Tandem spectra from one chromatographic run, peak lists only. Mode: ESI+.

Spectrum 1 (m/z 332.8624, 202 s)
# M/Z,INTENSITY
99.046,0.618
102.092,0.596
106.063,0.419
115.036,0.507
123.116,1.000
143.089,0.382
145.048,0.919
146.055,0.368
154.070,0.353
186.091,0.360
216.126,0.537
232.858,0.412
243.147,0.427
252.133,0.404

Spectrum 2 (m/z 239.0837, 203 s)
# M/Z,INTENSITY
67.992,0.221
101.949,0.279
102.047,0.170
106.061,0.158
118.064,0.500
159.093,0.161
162.107,0.152
179.087,0.190
180.081,0.503
181.087,1.000
182.092,0.247
193.089,0.264
196.112,0.241
222.118,0.261

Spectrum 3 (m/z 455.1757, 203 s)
# M/Z,INTENSITY
152.090,0.100
179.083,0.103
208.001,0.100
214.058,0.166
228.126,0.127
239.088,1.000
239.160,0.148
240.089,0.277
240.155,0.119
317.031,0.132
320.863,0.121
324.226,0.108
330.894,0.124
358.892,0.106

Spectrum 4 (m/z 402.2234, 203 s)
# M/Z,INTENSITY
109.046,0.244
136.072,0.149
146.061,0.194
147.058,0.140
149.078,0.156
177.003,0.178
183.057,0.175
202.113,0.143
272.726,0.165
288.153,0.143
311.130,0.143
313.187,0.171
331.200,1.000
332.204,0.521

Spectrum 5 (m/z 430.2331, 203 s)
# M/Z,INTENSITY
99.042,0.250
115.041,0.382
120.098,0.250
144.082,0.740
145.086,0.240
158.100,0.235
159.067,0.235
178.040,0.225
198.129,0.216
211.929,0.206
216.123,1.000
343.857,0.211
353.178,0.422
359.258,0.196

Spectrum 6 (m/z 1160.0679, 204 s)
# M/Z,INTENSITY
102.088,0.064
107.968,0.060
155.074,0.084
196.111,0.070
239.089,1.000
239.153,0.298
240.090,0.221
257.100,0.074
372.222,0.094
744.224,0.082
754.647,0.115
787.676,0.070
856.944,0.070
877.618,0.075

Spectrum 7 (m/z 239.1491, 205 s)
# M/Z,INTENSITY
106.066,0.295
117.056,0.372
118.066,0.755
120.080,0.304
132.078,0.290
146.084,0.451
178.077,0.710
179.083,0.644
180.080,1.000
181.088,0.769
182.089,0.324
193.087,0.533
194.096,0.383
196.110,0.499

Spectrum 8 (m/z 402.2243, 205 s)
# M/Z,INTENSITY
102.088,0.225
146.071,0.275
149.073,0.326
150.077,0.216
191.146,0.239
201.042,0.243
209.992,0.220
217.077,0.239
221.105,0.372
222.121,0.216
274.890,0.216
289.151,0.220
323.223,0.220
331.198,1.000

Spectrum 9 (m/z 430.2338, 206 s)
# M/Z,INTENSITY
99.044,0.261
115.039,0.309
123.116,0.420
144.080,0.190
155.067,0.173
159.063,0.807
176.090,0.230
178.088,0.159
206.875,0.190
216.121,1.000
217.127,0.295
299.201,0.163
353.182,0.200
361.362,0.190

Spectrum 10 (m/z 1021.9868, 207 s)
# M/Z,INTENSITY
185.110,0.483
240.943,0.406
243.073,0.561
304.759,1.000
312.135,0.374
344.836,0.571
446.829,0.517
502.844,0.439
626.031,0.385
719.147,0.385
724.719,0.385
728.034,0.428
737.625,0.385
943.988,0.428

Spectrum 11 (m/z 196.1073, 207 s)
# M/Z,INTENSITY
71.062,0.422
128.063,0.766
138.955,0.805
140.048,0.336
144.984,0.367
155.084,0.438
156.962,0.391
175.975,0.398
178.079,0.766
179.089,0.422
180.077,1.000
181.088,0.852
182.095,0.430
194.096,0.906

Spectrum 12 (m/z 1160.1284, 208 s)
# M/Z,INTENSITY
124.853,0.091
139.126,0.108
196.111,0.168
208.114,0.095
210.131,0.166
223.041,0.111
237.142,0.089
237.820,0.084
237.995,0.069
239.153,1.000
240.159,0.356
242.254,0.077
761.777,0.071
1071.108,0.099

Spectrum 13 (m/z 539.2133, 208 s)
# M/Z,INTENSITY
116.107,0.106
143.160,0.119
149.032,0.091
172.993,0.091
197.113,0.096
215.967,0.106
221.821,0.091
233.150,0.093
237.138,1.000
238.143,0.272
262.903,0.104
338.893,0.102
348.007,0.087
407.174,0.098

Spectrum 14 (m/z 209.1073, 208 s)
# M/Z,INTENSITY
118.999,0.400
132.082,0.622
134.981,0.444
143.079,0.511
150.052,0.400
152.063,0.556
157.975,0.478
158.970,0.378
189.071,0.367
190.082,0.522
193.088,0.478
194.101,0.389
206.097,1.000
207.107,0.411

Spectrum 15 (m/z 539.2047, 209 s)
# M/Z,INTENSITY
149.015,0.250
208.128,0.228
210.951,0.194
228.129,0.300
237.138,1.000
238.141,0.328
260.983,0.244
298.915,0.222
320.097,0.206
320.970,0.256
339.982,0.294
343.809,0.256
345.361,0.322
433.980,0.272

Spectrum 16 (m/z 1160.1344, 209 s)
# M/Z,INTENSITY
91.057,0.108
97.944,0.112
167.086,0.138
191.247,0.125
196.114,0.110
208.107,0.110
238.852,0.094
239.091,0.103
239.154,1.000
240.155,0.310
241.162,0.141
737.755,0.105
887.220,0.086
943.945,0.086

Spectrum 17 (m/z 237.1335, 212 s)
# M/Z,INTENSITY
50.004,0.127
70.094,0.165
131.060,0.174
145.075,0.251
146.085,1.000
147.091,0.401
176.088,0.150
178.075,0.139
193.085,0.156
195.112,0.136
196.111,0.224
206.100,0.316
207.095,0.153
222.108,0.301

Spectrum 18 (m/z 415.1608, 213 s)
# M/Z,INTENSITY
109.012,0.060
110.010,0.056
130.066,0.111
137.057,0.075
150.038,0.368
151.038,0.065
162.090,0.079
166.095,0.054
178.032,1.000
179.036,0.138
180.029,0.055
194.117,0.101
222.111,0.144
311.094,0.056

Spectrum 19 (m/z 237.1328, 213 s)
# M/Z,INTENSITY
87.063,0.144
99.042,0.149
100.907,0.149
118.067,0.239
131.059,0.428
145.075,0.463
146.085,1.000
147.086,0.202
159.096,0.146
178.074,0.205
179.079,0.146
194.100,0.292
222.114,0.479
237.137,0.864

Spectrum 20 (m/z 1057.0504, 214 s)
# M/Z,INTENSITY
136.073,1.000
138.050,0.458
181.046,0.448
297.901,0.427
316.864,0.417
322.855,0.448
452.789,0.417
554.524,0.458
574.733,0.406
691.947,0.458
837.036,0.406
923.033,0.417
943.992,0.719
944.977,0.427

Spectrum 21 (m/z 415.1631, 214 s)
# M/Z,INTENSITY
109.010,0.109
130.065,0.137
137.059,0.081
147.066,0.045
149.059,0.036
150.037,0.465
151.038,0.047
162.090,0.119
178.031,1.000
179.036,0.114
190.089,0.038
191.039,0.068
194.116,0.038
222.113,0.202

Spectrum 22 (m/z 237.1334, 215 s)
# M/Z,INTENSITY
91.051,0.056
131.059,0.194
145.076,0.369
146.084,1.000
147.084,0.107
159.092,0.058
178.077,0.053
179.082,0.071
180.082,0.092
196.106,0.059
206.098,0.077
207.091,0.205
221.105,0.046
222.113,0.102

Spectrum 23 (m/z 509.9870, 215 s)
# M/Z,INTENSITY
109.063,0.433
119.016,0.969
119.088,0.412
192.109,1.000
205.124,0.526
214.143,0.464
279.892,0.464
283.158,0.443
301.215,0.454
311.962,0.402
341.242,0.495
372.944,0.536
375.809,0.526
453.395,0.557

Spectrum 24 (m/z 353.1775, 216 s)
# M/Z,INTENSITY
123.118,0.066
143.079,0.135
144.082,1.000
145.083,0.178
158.100,0.090
170.094,0.155
178.087,0.066
182.094,0.090
190.093,0.076
194.090,0.072
196.117,0.074
208.105,0.072
252.095,0.097
284.142,0.100

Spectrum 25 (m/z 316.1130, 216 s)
# M/Z,INTENSITY
105.042,1.000
123.080,0.570
131.015,0.505
133.082,0.538
171.007,0.624
179.968,0.505
197.089,0.581
210.131,0.527
214.027,0.516
254.188,0.527
260.066,0.860
262.051,0.527
266.124,0.516
313.970,0.548

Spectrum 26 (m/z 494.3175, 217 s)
# M/Z,INTENSITY
119.017,0.173
131.084,0.108
133.102,0.127
145.096,0.108
149.095,0.128
175.111,0.175
185.134,0.108
188.163,0.092
189.115,0.089
192.105,1.000
193.110,0.109
194.104,0.105
197.131,0.102
227.183,0.092

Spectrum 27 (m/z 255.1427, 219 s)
# M/Z,INTENSITY
99.965,0.527
116.060,0.716
153.071,0.554
155.072,0.554
168.931,0.703
177.062,0.608
178.081,0.729
179.081,0.852
184.112,0.554
194.095,1.000
195.096,0.581
208.958,0.514
234.959,0.771
245.103,0.567

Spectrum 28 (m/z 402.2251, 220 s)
# M/Z,INTENSITY
64.998,0.098
109.046,0.324
133.068,0.095
135.050,0.091
135.066,0.150
149.076,0.186
150.080,0.088
171.992,0.085
203.063,0.251
226.108,0.085
228.120,0.083
329.173,0.086
331.198,1.000
332.201,0.118

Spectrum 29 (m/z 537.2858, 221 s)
# M/Z,INTENSITY
136.070,0.383
144.079,1.000
159.066,0.318
171.018,0.318
211.125,0.299
216.893,0.351
224.107,0.312
261.111,0.292
314.862,0.331
321.165,0.351
322.144,0.325
353.183,0.416
354.187,0.513
451.473,0.312

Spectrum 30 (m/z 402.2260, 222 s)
# M/Z,INTENSITY
91.942,0.075
109.044,0.341
116.857,0.080
149.077,0.187
161.935,0.078
203.068,0.253
204.067,0.087
239.869,0.077
288.156,0.176
289.144,0.094
325.759,0.077
331.196,1.000
332.201,0.366
333.205,0.087

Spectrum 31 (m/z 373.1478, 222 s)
# M/Z,INTENSITY
109.004,0.311
118.065,0.213
143.096,0.250
148.076,0.213
150.037,1.000
151.041,0.256
153.194,0.268
165.029,0.232
178.032,0.878
180.024,0.256
212.155,0.219
259.894,0.281
310.105,0.244
336.870,0.256

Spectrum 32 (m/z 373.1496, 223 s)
# M/Z,INTENSITY
109.009,0.226
120.050,0.065
121.063,0.059
123.122,0.048
134.934,0.047
146.118,0.048
150.037,0.629
177.951,0.048
178.032,1.000
179.036,0.130
180.031,0.083
197.113,0.048
223.107,0.050
328.094,0.092

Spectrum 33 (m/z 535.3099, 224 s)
# M/Z,INTENSITY
117.069,0.102
134.988,0.080
144.081,1.000
145.082,0.108
160.094,0.078
170.096,0.099
178.091,0.142
210.111,0.234
246.148,0.082
252.102,0.144
284.063,0.072
321.158,0.218
353.183,0.933
354.185,0.394

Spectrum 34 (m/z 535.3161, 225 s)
# M/Z,INTENSITY
144.081,0.979
145.084,0.133
178.084,0.095
179.093,0.039
182.086,0.027
210.113,0.129
222.110,0.044
224.108,0.040
264.144,0.027
292.138,0.028
321.158,0.072
353.187,1.000
354.187,0.312
355.197,0.043

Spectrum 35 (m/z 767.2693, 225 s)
# M/Z,INTENSITY
144.080,0.078
239.733,0.066
263.083,0.105
265.096,0.135
266.104,0.077
294.735,0.079
316.131,0.069
349.158,0.065
351.169,1.000
352.174,0.303
353.142,0.077
353.183,0.196
414.098,0.090
415.098,0.156

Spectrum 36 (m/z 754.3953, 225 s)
# M/Z,INTENSITY
87.028,0.066
99.985,0.074
136.837,0.066
143.074,0.066
144.059,0.094
144.083,0.130
185.104,0.118
210.096,0.072
331.196,0.176
332.204,0.127
347.951,0.069
353.186,1.000
354.187,0.230
602.770,0.078

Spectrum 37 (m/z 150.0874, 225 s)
# M/Z,INTENSITY
106.066,0.467
107.070,1.000
115.054,0.333
117.063,0.352

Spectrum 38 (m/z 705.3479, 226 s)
# M/Z,INTENSITY
49.052,0.104
119.021,0.079
136.070,0.074
144.081,0.564
163.092,0.086
196.097,0.076
250.086,0.076
341.099,0.080
348.033,0.080
353.182,1.000
354.185,0.328
418.168,0.080
478.448,0.077
502.818,0.077

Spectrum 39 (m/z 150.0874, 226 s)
# M/Z,INTENSITY
60.474,0.510
106.065,1.000
107.084,0.500
117.055,0.323

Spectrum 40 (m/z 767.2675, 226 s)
# M/Z,INTENSITY
97.934,0.129
217.077,0.121
265.105,0.123
319.136,0.123
351.169,1.000
352.169,0.220
353.185,0.214
415.100,0.298
417.001,0.113
417.094,0.121
431.099,0.223
451.790,0.145
456.826,0.118
695.108,0.137

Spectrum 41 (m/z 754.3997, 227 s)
# M/Z,INTENSITY
98.977,0.407
144.093,0.556
222.145,0.435
278.851,0.343
284.130,0.389
331.205,0.722
353.190,1.000
354.228,0.380
420.136,0.352
429.052,0.380
492.813,0.380
567.906,0.370
661.791,0.333
709.482,0.352

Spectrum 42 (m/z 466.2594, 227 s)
# M/Z,INTENSITY
58.010,0.205
143.081,0.218
143.161,0.205
144.082,0.509
176.107,0.200
178.088,0.232
208.096,0.264
210.114,0.391
252.103,0.218
283.111,0.223
353.185,1.000
354.142,0.241
432.850,0.200
463.306,0.232

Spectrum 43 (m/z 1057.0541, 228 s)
# M/Z,INTENSITY
136.072,0.449
140.069,0.367
256.038,0.459
258.926,0.408
306.081,0.367
527.714,0.521
555.790,0.388
749.336,0.459
774.758,0.469
792.016,0.449
884.595,0.551
943.998,1.000
944.165,0.694
945.006,0.612

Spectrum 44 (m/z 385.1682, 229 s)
# M/Z,INTENSITY
113.054,0.447
116.051,0.427
119.088,0.553
120.043,0.427
131.062,0.485
132.085,0.476
164.120,0.515
174.100,0.524
178.082,0.485
194.117,0.757
222.112,1.000
224.118,0.437
298.891,0.505
359.205,0.408

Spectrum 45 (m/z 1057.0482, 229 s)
# M/Z,INTENSITY
136.076,0.815
519.748,0.289
548.411,0.378
616.792,0.267
721.230,0.348
735.675,0.296
735.853,0.237
776.044,0.252
803.112,0.267
807.631,0.237
854.906,0.289
943.921,0.393
943.986,1.000
944.963,0.289

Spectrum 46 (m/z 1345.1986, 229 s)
# M/Z,INTENSITY
341.131,0.271
395.345,0.319
401.057,0.250
424.220,1.000
425.231,0.806
426.218,0.285
714.612,0.285
781.382,0.285
943.884,0.271
944.030,0.299
969.538,0.333
1012.993,0.250
1096.644,0.292
1280.587,0.250

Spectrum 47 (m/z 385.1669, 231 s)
# M/Z,INTENSITY
60.933,0.199
105.029,0.186
120.045,0.251
120.081,0.182
130.057,0.309
130.073,0.227
135.100,0.165
159.933,0.168
162.090,0.175
165.014,0.165
179.088,0.172
194.118,0.299
222.113,1.000
223.111,0.361

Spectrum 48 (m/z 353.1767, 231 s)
# M/Z,INTENSITY
144.081,0.771
145.083,0.247
154.060,0.236
178.086,0.296
209.106,0.225
235.090,0.333
249.102,0.371
249.138,0.435
250.072,0.457
263.080,0.453
265.096,1.000
266.096,0.551
319.142,0.719
351.166,0.532

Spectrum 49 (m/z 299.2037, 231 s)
# M/Z,INTENSITY
57.077,0.302
96.077,0.315
140.022,0.290
144.928,0.290
159.077,0.315
169.109,0.333
181.086,0.309
183.102,0.451
184.117,0.481
185.119,0.981
211.136,0.364
212.140,0.617
221.931,0.389
299.207,1.000

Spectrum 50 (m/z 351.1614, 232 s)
# M/Z,INTENSITY
144.084,0.386
158.095,0.169
168.073,0.157
209.109,0.182
235.088,0.353
236.093,0.171
237.102,0.296
249.134,0.342
250.073,0.159
263.084,0.346
265.097,1.000
266.102,0.182
319.143,0.273
320.152,0.165

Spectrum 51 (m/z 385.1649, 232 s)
# M/Z,INTENSITY
44.912,0.285
120.042,0.403
131.076,0.263
160.079,0.500
162.090,0.409
178.092,0.296
190.083,0.280
191.101,0.274
194.118,0.581
203.925,0.323
211.067,0.280
222.111,1.000
247.098,0.263
324.854,0.317

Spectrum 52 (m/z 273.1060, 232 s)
# M/Z,INTENSITY
88.981,0.444
118.068,0.675
136.181,0.452
179.036,0.516
180.040,0.667
180.075,0.659
194.096,1.000
195.104,0.786
206.092,0.540
207.102,0.603
210.125,0.452
230.072,0.841
253.136,0.532
256.072,0.580

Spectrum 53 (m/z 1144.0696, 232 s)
# M/Z,INTENSITY
210.859,0.268
223.092,1.000
223.130,0.210
224.096,0.273
386.855,0.205
466.937,0.195
577.260,0.215
687.927,0.200
750.154,0.200
776.982,0.224
943.956,0.337
943.994,0.307
945.003,0.200
1020.336,0.210

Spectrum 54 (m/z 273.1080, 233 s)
# M/Z,INTENSITY
109.094,0.551
140.026,0.531
152.059,0.490
168.963,0.521
184.107,0.500
195.109,0.541
202.023,0.510
207.099,0.490
208.105,0.510
213.087,0.582
230.077,0.714
240.075,0.602
247.834,0.663
271.108,1.000

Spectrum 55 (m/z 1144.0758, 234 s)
# M/Z,INTENSITY
68.982,0.213
223.092,1.000
224.084,0.269
226.144,0.249
408.151,0.188
622.227,0.198
705.046,0.203
795.595,0.213
810.955,0.188
817.663,0.193
839.503,0.183
854.052,0.183
943.997,0.239
944.068,0.188

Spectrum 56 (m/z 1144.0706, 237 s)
# M/Z,INTENSITY
92.931,0.125
132.142,0.137
136.858,0.103
137.880,0.113
223.094,1.000
224.096,0.103
278.113,0.108
714.649,0.120
764.841,0.120
806.744,0.130
867.940,0.125
943.457,0.106
943.984,0.118
944.955,0.111

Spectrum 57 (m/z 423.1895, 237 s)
# M/Z,INTENSITY
57.010,0.138
154.109,0.150
159.063,0.123
192.983,0.156
223.094,1.000
223.157,0.150
231.921,0.153
241.041,0.132
273.134,0.126
285.185,0.135
316.957,0.126
336.216,0.129
347.195,0.166
361.290,0.147

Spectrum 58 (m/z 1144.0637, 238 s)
# M/Z,INTENSITY
74.006,0.100
117.862,0.122
164.036,0.129
184.820,0.139
223.095,1.000
224.096,0.473
227.120,0.124
241.116,0.102
679.709,0.115
724.355,0.105
777.759,0.100
780.754,0.120
801.963,0.117
943.991,0.349

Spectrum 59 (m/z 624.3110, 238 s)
# M/Z,INTENSITY
92.129,0.263
97.032,0.217
150.960,0.283
222.154,0.355
223.094,1.000
223.131,0.270
224.095,0.237
313.212,0.355
321.145,0.276
355.961,0.263
424.221,0.224
483.652,0.230
540.086,0.250
557.326,0.290

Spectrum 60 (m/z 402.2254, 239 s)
# M/Z,INTENSITY
109.045,0.333
135.059,0.035
149.076,0.208
150.037,0.036
150.079,0.067
178.035,0.117
179.033,0.036
183.055,0.049
198.079,0.036
201.050,0.043
203.067,0.124
329.175,0.048
331.197,1.000
332.198,0.247

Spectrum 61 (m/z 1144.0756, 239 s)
# M/Z,INTENSITY
223.093,1.000
224.098,0.578
226.090,0.305
497.862,0.286
567.247,0.240
569.838,0.286
608.771,0.266
638.281,0.331
647.198,0.234
661.689,0.227
685.877,0.221
778.880,0.286
944.001,0.493
946.601,0.364

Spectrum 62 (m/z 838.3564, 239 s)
# M/Z,INTENSITY
107.968,0.140
121.064,0.161
191.038,0.289
312.102,0.216
313.104,0.137
321.173,0.137
349.747,0.137
350.857,0.176
377.132,0.635
377.227,0.134
378.132,0.268
423.142,0.140
437.150,1.000
438.152,0.328

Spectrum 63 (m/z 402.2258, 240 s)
# M/Z,INTENSITY
109.043,0.328
110.048,0.051
123.061,0.147
135.061,0.040
147.064,0.061
149.076,0.318
203.065,0.272
203.094,0.048
204.066,0.076
288.155,0.072
330.182,0.042
331.198,1.000
332.201,0.184
333.199,0.080

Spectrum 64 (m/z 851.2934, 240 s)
# M/Z,INTENSITY
191.041,0.099
192.038,0.033
310.085,0.070
312.105,0.242
313.105,0.072
314.098,0.043
355.142,0.069
377.126,0.337
378.133,0.087
379.123,0.033
437.150,1.000
438.152,0.214
439.150,0.083
440.151,0.062

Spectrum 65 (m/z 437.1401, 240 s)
# M/Z,INTENSITY
102.110,0.589
132.988,0.547
133.068,0.505
138.128,0.537
155.104,0.526
157.019,0.537
177.051,0.558
191.041,1.000
257.055,0.505
275.141,0.589
295.063,0.642
323.231,0.505
365.947,0.610
377.103,0.526

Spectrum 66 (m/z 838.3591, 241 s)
# M/Z,INTENSITY
121.061,0.164
131.108,0.132
214.091,0.146
249.315,0.158
258.759,0.132
259.057,0.193
310.088,0.161
312.103,0.301
313.109,0.474
377.130,0.611
437.151,1.000
438.154,0.324
438.207,0.137
439.135,0.193

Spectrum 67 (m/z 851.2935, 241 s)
# M/Z,INTENSITY
121.064,0.067
191.043,0.184
194.140,0.064
311.098,0.076
312.103,0.429
313.107,0.069
355.148,0.150
377.130,0.496
378.143,0.102
379.118,0.091
380.128,0.083
437.150,1.000
438.155,0.338
439.148,0.115

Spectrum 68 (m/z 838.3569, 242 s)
# M/Z,INTENSITY
233.846,0.076
304.214,0.078
311.096,0.079
312.105,0.098
355.146,0.072
377.129,0.346
378.134,0.157
379.113,0.078
424.209,0.086
437.150,1.000
437.966,0.088
438.158,0.217
439.146,0.183
440.147,0.093

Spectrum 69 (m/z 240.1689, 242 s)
# M/Z,INTENSITY
115.957,0.394
121.935,0.394
140.060,0.465
147.116,0.505
150.977,0.556
167.079,0.404
168.079,1.000
182.099,0.667
193.057,0.586
196.111,0.717
197.118,0.717
198.126,0.455
218.120,0.465
240.168,0.697

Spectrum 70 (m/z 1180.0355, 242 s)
# M/Z,INTENSITY
133.993,0.154
135.016,0.131
194.112,0.123
259.057,1.000
259.144,0.154
260.057,0.226
261.061,0.112
730.776,0.126
765.815,0.151
773.939,0.129
799.918,0.115
885.709,0.129
943.979,0.151
1026.621,0.115

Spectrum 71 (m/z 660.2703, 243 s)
# M/Z,INTENSITY
142.953,0.552
233.296,0.396
259.056,0.823
277.082,0.438
312.005,0.500
359.243,0.417
368.881,0.396
398.792,0.458
404.901,0.500
424.223,1.000
443.989,0.490
525.792,0.500
551.342,0.385
635.840,0.385

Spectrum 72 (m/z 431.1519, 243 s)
# M/Z,INTENSITY
82.105,0.151
133.059,0.142
133.882,0.170
137.060,0.181
146.887,0.184
150.040,0.173
151.041,0.151
177.809,0.175
178.031,1.000
180.060,0.134
200.061,0.189
224.900,0.140
237.888,0.140
342.077,0.134

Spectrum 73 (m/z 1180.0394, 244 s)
# M/Z,INTENSITY
181.084,0.319
222.213,0.362
259.059,1.000
259.121,0.268
261.144,0.355
568.257,0.391
620.794,0.283
706.690,0.297
713.150,0.275
868.550,0.283
943.986,0.652
944.996,0.507
1043.012,0.275
1102.664,0.326

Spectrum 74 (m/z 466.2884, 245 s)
# M/Z,INTENSITY
68.899,0.469
119.014,0.604
131.083,0.812
161.090,0.490
163.114,0.865
164.071,1.000
164.118,0.562
169.097,0.625
173.094,0.594
183.068,0.510
213.168,0.479
264.088,0.542
300.890,0.594
463.177,0.521

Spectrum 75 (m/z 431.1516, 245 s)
# M/Z,INTENSITY
58.890,0.184
134.928,0.189
135.045,0.531
145.933,0.173
150.040,0.194
162.034,0.240
178.033,1.000
179.038,0.209
201.898,0.209
223.119,0.255
284.154,0.296
297.197,0.184
309.923,0.245
349.758,0.199

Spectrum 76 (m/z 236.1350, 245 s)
# M/Z,INTENSITY
66.934,0.271
124.109,0.288
124.975,0.220
131.028,0.299
136.054,0.271
138.050,0.463
142.124,1.000
143.126,0.266
144.190,0.220
149.022,0.401
178.910,0.271
180.925,0.266
182.097,0.249
216.936,0.260

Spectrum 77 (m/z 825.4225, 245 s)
# M/Z,INTENSITY
136.007,0.180
136.077,0.225
223.095,0.210
229.949,0.275
343.134,0.205
424.212,1.000
425.217,0.520
458.158,0.280
529.178,0.195
532.214,0.285
567.721,0.190
610.698,0.185
656.777,0.205
758.074,0.200

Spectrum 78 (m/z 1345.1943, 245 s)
# M/Z,INTENSITY
155.047,0.128
238.185,0.113
266.172,0.140
363.723,0.122
398.736,0.098
424.216,1.000
425.225,0.234
428.759,0.098
818.624,0.178
859.696,0.104
944.003,0.178
944.987,0.125
945.034,0.125
1256.689,0.104

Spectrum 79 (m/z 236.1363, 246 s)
# M/Z,INTENSITY
101.951,0.289
103.053,0.223
110.081,0.259
120.948,0.229
136.052,0.886
138.969,0.205
141.905,0.295
142.033,0.265
142.122,1.000
147.061,0.120
203.919,0.289
207.084,0.217
216.061,0.175
218.187,0.211

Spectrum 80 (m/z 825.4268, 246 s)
# M/Z,INTENSITY
226.958,0.172
231.060,0.211
289.127,0.250
331.205,0.189
337.099,0.178
337.144,0.200
391.874,0.206
424.218,1.000
425.215,0.400
427.219,0.244
541.775,0.194
590.775,0.172
669.009,0.222
823.009,0.211

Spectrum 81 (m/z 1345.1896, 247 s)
# M/Z,INTENSITY
136.072,0.122
226.206,0.128
263.720,0.125
334.001,0.147
379.139,0.144
423.038,0.135
423.324,0.138
424.213,1.000
425.219,0.804
425.719,0.159
752.969,0.122
884.583,0.125
944.011,0.147
1050.810,0.144

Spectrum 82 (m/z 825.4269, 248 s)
# M/Z,INTENSITY
150.884,0.124
230.033,0.102
258.926,0.090
305.169,0.088
380.042,0.105
414.683,0.088
419.961,0.086
424.221,1.000
425.229,0.205
437.787,0.098
478.727,0.093
506.806,0.098
700.929,0.093
716.853,0.088

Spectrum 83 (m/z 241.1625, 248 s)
# M/Z,INTENSITY
101.955,0.850
115.050,0.750
133.027,0.800
146.092,0.750
152.048,0.666
158.093,0.783
173.111,0.716
180.075,0.816
181.086,0.700
182.081,0.783
183.094,0.900
184.101,1.000
194.098,0.800
197.117,0.900

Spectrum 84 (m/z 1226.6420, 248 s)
# M/Z,INTENSITY
107.974,0.102
191.245,0.113
267.063,0.122
295.169,0.122
342.854,0.111
366.911,0.099
423.824,0.083
424.214,1.000
424.394,0.139
425.219,0.462
671.674,0.085
781.661,0.088
1025.377,0.085
1175.438,0.162

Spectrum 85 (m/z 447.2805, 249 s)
# M/Z,INTENSITY
120.083,0.640
216.117,0.720
232.027,0.820
239.086,0.820
268.163,0.820
274.900,0.820
275.065,0.840
323.220,0.640
332.885,0.760
334.878,0.700
372.948,0.941
388.235,0.760
396.855,1.000
444.199,0.840

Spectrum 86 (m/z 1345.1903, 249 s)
# M/Z,INTENSITY
128.950,0.148
298.286,0.122
353.187,0.100
404.408,0.112
421.741,0.114
424.215,1.000
425.215,0.450
641.615,0.117
644.764,0.139
936.628,0.134
943.987,0.209
1002.895,0.107
1166.944,0.107
1186.094,0.100

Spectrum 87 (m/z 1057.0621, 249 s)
# M/Z,INTENSITY
109.971,0.420
136.072,1.000
136.098,0.462
159.038,0.496
198.883,0.319
281.192,0.286
569.154,0.311
699.649,0.361
752.691,0.311
848.569,0.386
851.250,0.361
922.053,0.412
940.903,0.420
943.978,0.933

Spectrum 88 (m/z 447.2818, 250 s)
# M/Z,INTENSITY
114.096,0.824
116.932,0.860
128.952,0.772
163.105,0.720
180.064,1.000
182.041,0.877
211.130,0.737
274.890,0.772
276.162,0.965
292.865,0.807
300.990,1.000
316.871,0.720
322.022,0.965
348.349,0.772

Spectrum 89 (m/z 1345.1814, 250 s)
# M/Z,INTENSITY
256.784,0.127
310.147,0.117
356.287,0.137
424.216,1.000
425.222,0.646
426.207,0.137
426.233,0.127
724.976,0.186
745.158,0.137
803.603,0.158
883.938,0.151
943.987,0.320
956.572,0.186
993.914,0.127

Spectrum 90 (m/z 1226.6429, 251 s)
# M/Z,INTENSITY
123.857,0.118
216.040,0.091
303.093,0.081
325.105,0.134
424.216,1.000
425.216,0.314
428.030,0.103
852.964,0.087
873.589,0.110
902.754,0.083
936.566,0.081
937.608,0.103
951.414,0.099
1097.017,0.089

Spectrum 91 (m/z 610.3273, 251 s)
# M/Z,INTENSITY
115.048,0.095
115.063,0.095
119.016,0.498
147.117,0.232
149.102,0.092
159.113,0.121
161.130,0.137
173.132,0.121
192.103,1.000
193.108,0.146
194.110,0.176
212.149,0.134
227.180,0.119
487.300,0.095

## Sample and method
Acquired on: maXis
Study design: A library of known pharmacologically active compounds was pooled by plate row and analysed by LC-MS/MS to build reference spectra for a spectral library. Each run holds a pool of compounds from one library stock plate, with no biological comparison.
Preparation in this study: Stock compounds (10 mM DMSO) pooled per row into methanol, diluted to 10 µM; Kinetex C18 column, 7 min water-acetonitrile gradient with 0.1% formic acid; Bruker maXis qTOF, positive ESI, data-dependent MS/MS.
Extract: methanol
Run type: standard
Dose: 10 µM
Data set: NIH Pharmacologically Active Library
Accession: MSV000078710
